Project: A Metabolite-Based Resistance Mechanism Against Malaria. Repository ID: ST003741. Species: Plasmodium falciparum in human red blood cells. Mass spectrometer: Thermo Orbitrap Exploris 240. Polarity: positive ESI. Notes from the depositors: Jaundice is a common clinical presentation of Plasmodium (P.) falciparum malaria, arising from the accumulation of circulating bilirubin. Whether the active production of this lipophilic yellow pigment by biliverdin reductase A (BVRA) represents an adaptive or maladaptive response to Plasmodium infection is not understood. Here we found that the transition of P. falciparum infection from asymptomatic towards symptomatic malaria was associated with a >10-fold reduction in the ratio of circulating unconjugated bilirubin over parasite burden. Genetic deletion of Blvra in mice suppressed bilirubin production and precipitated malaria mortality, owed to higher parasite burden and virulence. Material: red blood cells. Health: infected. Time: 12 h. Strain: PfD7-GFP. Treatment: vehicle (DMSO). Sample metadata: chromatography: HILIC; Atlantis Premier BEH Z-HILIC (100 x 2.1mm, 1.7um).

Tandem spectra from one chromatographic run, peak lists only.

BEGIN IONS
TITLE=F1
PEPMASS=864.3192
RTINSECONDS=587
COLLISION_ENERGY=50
201.1357 7
261.0880 100
277.0617 52
416.0710 8
END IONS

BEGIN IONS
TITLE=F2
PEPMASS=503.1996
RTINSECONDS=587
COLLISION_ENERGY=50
60.9170 7
147.8345 6
239.1063 43
247.0913 100
263.0877 10
375.2390 7
375.3065 6
END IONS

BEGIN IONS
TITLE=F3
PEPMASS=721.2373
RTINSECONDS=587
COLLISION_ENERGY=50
147.8425 39
182.9141 39
245.1143 100
478.0499 39
END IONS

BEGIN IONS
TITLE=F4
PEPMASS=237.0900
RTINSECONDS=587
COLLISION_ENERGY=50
71.0321 28
97.0765 43
108.1080 29
128.0945 100
END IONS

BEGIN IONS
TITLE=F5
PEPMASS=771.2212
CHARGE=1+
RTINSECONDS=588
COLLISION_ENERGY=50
144.9053 1
201.0169 2
234.9680 2
262.9977 2
264.9796 3
290.9980 1
293.0109 5
294.9910 2
295.0254 100
336.0519 4
533.1232 19
659.5215 1
END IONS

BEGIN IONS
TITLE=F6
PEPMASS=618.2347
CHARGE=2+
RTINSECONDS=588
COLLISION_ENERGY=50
143.7297 41
148.1842 42
222.3046 41
261.0882 100
544.8418 48
549.3534 59
659.1943 51
END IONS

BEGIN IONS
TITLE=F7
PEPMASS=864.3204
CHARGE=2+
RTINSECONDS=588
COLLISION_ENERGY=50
154.5584 9
171.4136 8
220.9847 11
261.0882 100
277.0626 59
822.1308 10
1206.7059 11
1235.3380 11
1492.9464 12
END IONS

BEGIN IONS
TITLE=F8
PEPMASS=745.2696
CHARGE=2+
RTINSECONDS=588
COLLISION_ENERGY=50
228.4190 25
261.0892 100
277.0627 46
851.1215 21
1246.2081 25
END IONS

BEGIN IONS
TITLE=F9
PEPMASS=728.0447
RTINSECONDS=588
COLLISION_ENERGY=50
116.9056 93
202.4407 90
315.3091 85
581.5812 100
END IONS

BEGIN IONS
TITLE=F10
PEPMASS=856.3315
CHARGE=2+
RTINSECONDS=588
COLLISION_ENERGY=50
228.4168 36
261.0886 100
263.7121 20
286.0356 22
312.6378 20
391.0481 21
467.0255 27
1003.4684 22
1262.3824 26
1445.4619 24
END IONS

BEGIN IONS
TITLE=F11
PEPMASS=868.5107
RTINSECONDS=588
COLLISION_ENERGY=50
98.8837 69
170.0876 71
227.9328 78
283.0704 100
752.3781 75
END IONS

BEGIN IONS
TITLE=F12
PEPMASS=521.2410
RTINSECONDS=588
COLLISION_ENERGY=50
71.6492 5
79.5565 5
84.5199 5
85.7190 6
128.3945 5
283.0694 100
END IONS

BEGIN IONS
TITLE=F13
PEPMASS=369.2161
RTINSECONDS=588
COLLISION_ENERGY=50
53.3383 53
93.7825 48
94.4988 65
131.1178 100
139.3656 54
175.5204 59
204.9523 51
211.2718 57
235.6985 58
246.8167 66
END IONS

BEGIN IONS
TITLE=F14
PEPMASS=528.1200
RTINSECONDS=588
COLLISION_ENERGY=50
64.8850 87
150.1193 81
163.0125 100
172.8600 98
END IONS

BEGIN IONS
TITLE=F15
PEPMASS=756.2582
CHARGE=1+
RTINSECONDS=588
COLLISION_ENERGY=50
277.0611 100
279.0559 61
366.1256 67
618.0555 57
END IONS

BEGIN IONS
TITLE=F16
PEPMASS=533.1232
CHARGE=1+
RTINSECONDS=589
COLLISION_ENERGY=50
152.9960 1
183.0051 1
187.0374 2
201.0167 2
234.9674 2
262.9987 2
264.9794 4
293.0100 5
295.0252 100
336.0513 6
533.1266 4
END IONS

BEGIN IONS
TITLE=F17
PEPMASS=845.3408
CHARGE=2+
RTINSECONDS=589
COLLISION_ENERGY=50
154.4789 75
169.2272 75
210.8182 73
228.4309 100
281.3846 74
284.6504 80
286.1545 75
298.5315 72
333.9645 73
338.5501 77
398.1577 73
435.5748 85
460.6339 75
466.3448 78
467.7517 72
571.2850 72
582.4882 83
647.3090 72
790.5825 75
893.2099 73
901.3533 84
937.6173 81
1103.2113 81
1213.2981 77
1256.2194 79
1355.0745 81
1533.0309 81
1645.5901 72
END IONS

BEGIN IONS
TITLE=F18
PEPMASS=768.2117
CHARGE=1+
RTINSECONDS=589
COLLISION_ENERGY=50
129.1304 32
130.9902 33
236.9068 34
262.0047 38
292.0282 100
293.0275 35
299.0032 34
314.6591 31
358.7118 29
371.7539 30
530.1210 40
660.1417 34
END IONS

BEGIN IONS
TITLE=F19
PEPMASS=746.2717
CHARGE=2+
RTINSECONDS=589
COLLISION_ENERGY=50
160.2675 71
210.0159 75
225.5271 79
261.0885 90
318.2396 87
377.4276 70
446.9735 85
550.0063 100
596.1016 83
707.0284 72
END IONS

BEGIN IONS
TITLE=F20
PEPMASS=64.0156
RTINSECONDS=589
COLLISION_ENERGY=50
45.1148 100
53.8759 72
53.8954 82
64.0157 87
END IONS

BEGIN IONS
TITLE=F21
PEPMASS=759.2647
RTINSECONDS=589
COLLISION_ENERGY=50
261.0878 8
283.0288 3
283.0695 100
304.8957 2
318.2651 2
324.0933 2
END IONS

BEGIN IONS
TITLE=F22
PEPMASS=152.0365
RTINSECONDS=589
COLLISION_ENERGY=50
51.0157 41
70.0652 100
103.9549 37
152.0380 81
END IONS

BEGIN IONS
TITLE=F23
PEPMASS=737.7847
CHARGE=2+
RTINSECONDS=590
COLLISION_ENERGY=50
157.1339 4
261.0878 100
262.0913 6
499.1897 1
END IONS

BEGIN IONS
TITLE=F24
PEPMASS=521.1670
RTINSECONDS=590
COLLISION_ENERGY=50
75.9144 3
113.8378 3
113.8492 3
131.9533 4
253.0367 4
261.0871 7
283.0697 100
END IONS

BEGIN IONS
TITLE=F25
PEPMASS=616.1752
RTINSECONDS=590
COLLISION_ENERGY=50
149.8215 8
483.1294 21
497.1426 46
498.1497 80
557.1617 87
616.1714 100
END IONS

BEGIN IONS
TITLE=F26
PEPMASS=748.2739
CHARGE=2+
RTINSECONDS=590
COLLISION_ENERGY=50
163.6427 97
166.3758 100
202.1468 81
218.1120 69
219.2346 73
267.4731 74
311.8901 81
375.1589 78
478.7007 89
520.6472 78
END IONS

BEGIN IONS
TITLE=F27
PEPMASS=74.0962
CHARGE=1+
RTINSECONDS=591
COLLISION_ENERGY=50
46.0650 10
74.0963 100
END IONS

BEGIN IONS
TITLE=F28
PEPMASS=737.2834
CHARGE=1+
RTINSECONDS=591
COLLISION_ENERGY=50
142.0443 20
173.2219 16
261.0877 100
262.0897 26
263.0855 46
470.2267 18
503.7175 16
721.7239 18
END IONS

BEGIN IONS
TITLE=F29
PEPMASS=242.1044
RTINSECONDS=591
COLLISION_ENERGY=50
132.8370 16
133.0564 17
208.2589 18
242.1050 100
END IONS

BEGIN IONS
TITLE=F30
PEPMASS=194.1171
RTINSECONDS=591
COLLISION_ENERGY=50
58.0650 24
58.0824 10
107.0493 22
135.0439 100
194.1179 35
END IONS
